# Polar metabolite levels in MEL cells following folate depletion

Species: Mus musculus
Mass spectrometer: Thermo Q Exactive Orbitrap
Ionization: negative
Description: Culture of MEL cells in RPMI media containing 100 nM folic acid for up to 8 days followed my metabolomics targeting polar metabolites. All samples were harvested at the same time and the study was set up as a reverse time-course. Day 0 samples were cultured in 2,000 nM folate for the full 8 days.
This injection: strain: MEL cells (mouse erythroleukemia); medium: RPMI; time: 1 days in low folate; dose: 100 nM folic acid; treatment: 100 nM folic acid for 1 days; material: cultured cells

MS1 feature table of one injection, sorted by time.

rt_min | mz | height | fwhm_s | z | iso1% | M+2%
2.14 | 292.193 | 5.2e4 | 84 | - | - | -
2.14 | 125.061 | 3.9e4 | 10 | - | - | -
2.14 | 323.151 | 3.9e4 | 47 | - | - | -
2.16 | 215.111 | 3.7e5 | 7 | - | - | -
2.16 | 228.161 | 3.7e5 | 7 | - | - | -
2.16 | 243.172 | 2.2e5 | 7 | - | - | -
2.16 | 232.925 | 1.7e5 | 10 | - | - | -
2.16 | 431.231 | 1.6e5 | 6 | - | - | -
2.16 | 360.241 | 1.5e5 | 6 | - | - | -
2.16 | 285.127 | 1.1e5 | 6 | - | - | -
2.16 | 524.245 | 9.9e4 | 7 | - | - | -
2.16 | 339.140 | 7.8e4 | 9 | - | - | -
2.16 | 170.029 | 7.3e4 | 7 | - | - | -
2.16 | 229.109 | 6.4e4 | 9 | - | - | -
2.16 | 199.770 | 6.3e4 | 6 | - | - | -
2.16 | 165.092 | 5.5e4 | 22 | - | - | -
2.16 | 141.056 | 3.0e4 | 10 | - | - | -
2.19 | 157.087 | 4.7e5 | 7 | - | - | -
2.19 | 111.045 | 4.3e5 | 6 | - | - | -
2.19 | 171.103 | 4.1e5 | 14 | - | - | -
2.19 | 453.236 | 4.0e5 | 7 | 1 | 20 | -
2.19 | 344.037 | 3.7e5 | 7 | - | - | -
2.19 | 179.036 | 3.6e5 | 6 | - | - | -
2.19 | 127.077 | 2.7e5 | 6 | - | - | -
2.19 | 255.065 | 1.8e5 | 6 | - | - | -
2.19 | 145.087 | 1.8e5 | 6 | - | - | -
2.19 | 106.041 | 1.6e5 | 12 | - | - | -
2.19 | 159.103 | 1.5e5 | 10 | - | - | -
2.19 | 376.227 | 1.3e5 | 9 | - | - | -
2.19 | 372.158 | 1.2e5 | 6 | - | - | -
2.19 | 269.176 | 1.1e5 | 14 | - | - | -
2.19 | 192.043 | 1.0e5 | 6 | - | - | -
2.19 | 487.651 | 1.0e5 | 7 | - | - | -
2.19 | 255.161 | 9.6e4 | 7 | - | - | -
2.19 | 107.037 | 8.0e4 | 16 | - | - | -
2.19 | 501.667 | 7.8e4 | 7 | - | - | -
2.19 | 338.133 | 6.5e4 | 12 | - | - | -
2.19 | 500.659 | 5.8e4 | 9 | - | - | -
2.19 | 344.539 | 5.6e4 | 9 | - | - | -
2.19 | 152.072 | 5.6e4 | 20 | - | - | -
2.19 | 243.124 | 5.5e4 | 19 | - | - | -
2.19 | 197.082 | 4.9e4 | 29 | - | - | -
2.19 | 257.140 | 4.2e4 | 15 | - | - | -
2.19 | 181.088 | 3.8e4 | 9 | - | - | -
2.19 | 698.519 | 3.5e4 | 22 | - | - | -
2.19 | 196.099 | 3.4e4 | 7 | - | - | -
2.21 | 236.093 | 2.0e5 | 6 | - | - | -
2.21 | 149.061 | 1.7e5 | 6 | - | - | -
2.21 | 183.103 | 1.7e5 | 9 | - | - | -
2.21 | 381.125 | 1.6e5 | 7 | - | - | -
2.21 | 173.119 | 1.5e5 | 19 | - | - | -
2.21 | 215.093 | 1.2e5 | 7 | - | - | -
2.21 | 169.088 | 1.2e5 | 35 | - | - | -
2.21 | 309.103 | 1.1e5 | 4 | - | - | -
2.21 | 199.098 | 1.1e5 | 19 | - | - | -
2.21 | 227.093 | 1.1e5 | 26 | - | - | -
2.21 | 301.158 | 1.1e5 | 17 | - | - | -
2.21 | 208.016 | 8.8e4 | 15 | - | - | -
2.21 | 213.078 | 7.6e4 | 25 | - | - | -
2.21 | 79.957 | 6.3e4 | 12 | - | - | -
2.21 | 194.083 | 5.6e4 | 13 | - | - | -
2.21 | 173.082 | 5.0e4 | 95 | - | - | -
2.21 | 380.259 | 4.9e4 | 6 | - | - | -
2.21 | 217.109 | 4.4e4 | 16 | - | - | -
2.21 | 151.077 | 3.8e4 | 16 | - | - | -
2.24 | 135.046 | 9.2e4 | 42 | - | - | -
2.24 | 243.136 | 5.1e4 | 16 | - | - | -
2.24 | 894.593 | 3.6e4 | 20 | - | - | -
2.26 | 228.016 | 6.5e4 | 9 | - | - | -
2.26 | 140.072 | 3.3e4 | 164 | - | - | -
2.26 | 448.214 | 3.0e4 | 7 | - | - | -
2.26 | 91.178 | 2.8e4 | 39 | - | - | -
2.28 | 199.062 | 4.7e4 | 61 | - | - | -
2.28 | 216.110 | 4.6e4 | 13 | - | - | -
2.28 | 185.037 | 3.8e4 | 7 | - | - | -
2.28 | 720.502 | 2.7e4 | 15 | - | - | -
2.31 | 201.077 | 6.5e4 | 41 | - | - | -
2.31 | 170.083 | 6.4e4 | 57 | - | - | -
2.31 | 146.025 | 5.4e4 | 15 | - | - | -
2.31 | 120.973 | 5.2e4 | 33 | - | - | -
2.31 | 834.627 | 4.8e4 | 66 | - | - | -
2.31 | 113.061 | 4.4e4 | 48 | - | - | -
2.31 | 136.943 | 2.7e4 | 63 | - | - | -
2.33 | 128.036 | 5.0e5 | 111 | - | - | -
2.33 | 93.035 | 7.0e4 | 17 | - | - | -
2.33 | 193.109 | 5.2e4 | 15 | - | - | -
2.33 | 833.580 | 3.4e4 | 12 | - | - | -
2.36 | 726.550 | 2.4e4 | 23 | - | - | -
2.38 | 114.936 | 6.8e4 | 9 | - | - | -
2.38 | 100.041 | 5.7e4 | 164 | - | - | -
2.38 | 144.046 | 3.4e4 | 6 | - | - | -
2.38 | 817.550 | 3.4e4 | 10 | - | - | -
2.38 | 111.938 | 2.8e4 | 47 | - | - | -
2.41 | 112.986 | 1.8e5 | 15 | - | - | -
2.41 | 873.677 | 4.9e4 | 98 | - | - | -
2.41 | 765.532 | 4.7e4 | 37 | - | - | -
2.41 | 125.025 | 2.7e4 | 7 | - | - | -
2.41 | 179.057 | 2.5e4 | 31 | - | - | -
2.43 | 203.003 | 1.5e5 | 10 | - | - | -
2.43 | 215.960 | 3.3e4 | 7 | - | - | -
